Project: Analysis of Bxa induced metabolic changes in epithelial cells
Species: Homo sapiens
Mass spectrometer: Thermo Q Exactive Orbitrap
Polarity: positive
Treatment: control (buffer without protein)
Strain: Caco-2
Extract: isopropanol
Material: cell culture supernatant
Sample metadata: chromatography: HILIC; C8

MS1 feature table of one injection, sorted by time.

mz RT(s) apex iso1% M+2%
158.027 753 1.8e5 - -
203.081 754 1.3e5 - -
132.102 755 1.2e5 - -
146.081 755 6.2e4 - -
163.133 756 1.8e5 - -
158.027 756 1.6e5 - -
74.096 756 8.9e4 5 -
203.081 757 1.2e5 - -
125.986 758 1.8e5 - -
132.102 758 1.1e5 - -
216.085 759 1.2e5 - -
203.081 761 1.3e5 - -
204.134 762 4.8e4 - -
125.986 764 1.9e5 - -
141.959 764 1.6e5 - -
158.027 765 1.8e5 - -
118.065 765 6.2e4 - -
163.133 766 1.8e5 - -
125.986 766 1.9e5 - -
86.096 769 4.6e4 - -
214.084 769 1.9e4 - -
163.133 770 1.8e5 - -
158.027 770 1.7e5 - -
203.081 770 1.2e5 - -
182.985 771 7.2e4 - -
158.027 772 1.8e5 - -
226.952 772 2.1e4 - -
144.066 774 2.8e4 - -
203.081 775 1.2e5 - -
74.096 775 9.5e4 - -
162.076 775 6.7e4 - -
158.027 776 1.9e5 - -
141.959 777 1.9e5 - -
125.986 777 1.8e5 - -
203.081 777 1.3e5 - -
163.133 780 1.9e5 - -
125.986 781 1.9e5 - -
203.081 781 1.3e5 - -
162.076 781 7.0e4 - -
215.089 782 1.7e4 - -
158.027 787 1.8e5 - -
125.986 787 1.8e5 - -
163.133 788 1.7e5 - -
203.081 788 1.3e5 - -
128.071 788 5.0e4 - -
158.027 789 1.8e5 - -
215.089 789 1.9e4 - -
203.081 790 1.2e5 - -
126.055 791 2.9e4 - -
125.986 791 1.8e5 - -
163.133 793 1.8e5 - -
162.076 793 7.1e4 - -
74.096 793 8.4e4 - -
84.044 793 2.6e4 - -
162.076 794 7.3e4 - -
203.081 795 1.3e5 - -
74.096 795 8.5e4 - -
214.083 795 1.8e4 - -
158.027 796 1.8e5 - -
203.081 796 1.3e5 - -
163.133 797 1.9e5 - -
158.027 797 1.8e5 - -
216.085 797 1.2e5 - -
214.084 798 1.8e4 - -
182.985 798 7.4e4 - -
203.081 800 1.3e5 - -
182.985 802 7.4e4 - -
125.986 804 1.6e5 - -
158.027 804 1.8e5 - -
203.081 806 1.3e5 - -
214.083 807 1.9e4 - -
158.027 808 1.8e5 - -
125.986 811 1.8e5 - -
146.165 811 1.9e4 - -
162.076 812 6.5e4 - -
158.027 813 1.9e5 - -
114.091 814 2.5e4 - -
182.985 815 7.5e4 7 -
214.093 815 2.6e4 - -
125.986 815 1.6e5 - -
203.081 815 1.3e5 - -
214.083 816 2.0e4 - -
215.089 816 1.7e4 - -
203.081 817 1.2e5 - -
163.133 818 1.9e5 - -
162.076 818 7.0e4 - -
125.986 818 1.7e5 - -
203.081 818 1.3e5 - -
74.096 820 9.0e4 - -
125.986 820 1.7e5 - -
214.095 820 1.9e4 - -
195.123 821 4.2e4 - -
132.102 821 1.1e5 - -
158.027 822 1.9e5 - -
84.960 824 5.1e4 - -
214.084 826 1.8e4 - -
100.076 827 3.9e4 - -
125.986 828 1.7e5 - -
182.985 828 7.4e4 8 -
74.096 829 8.7e4 - -
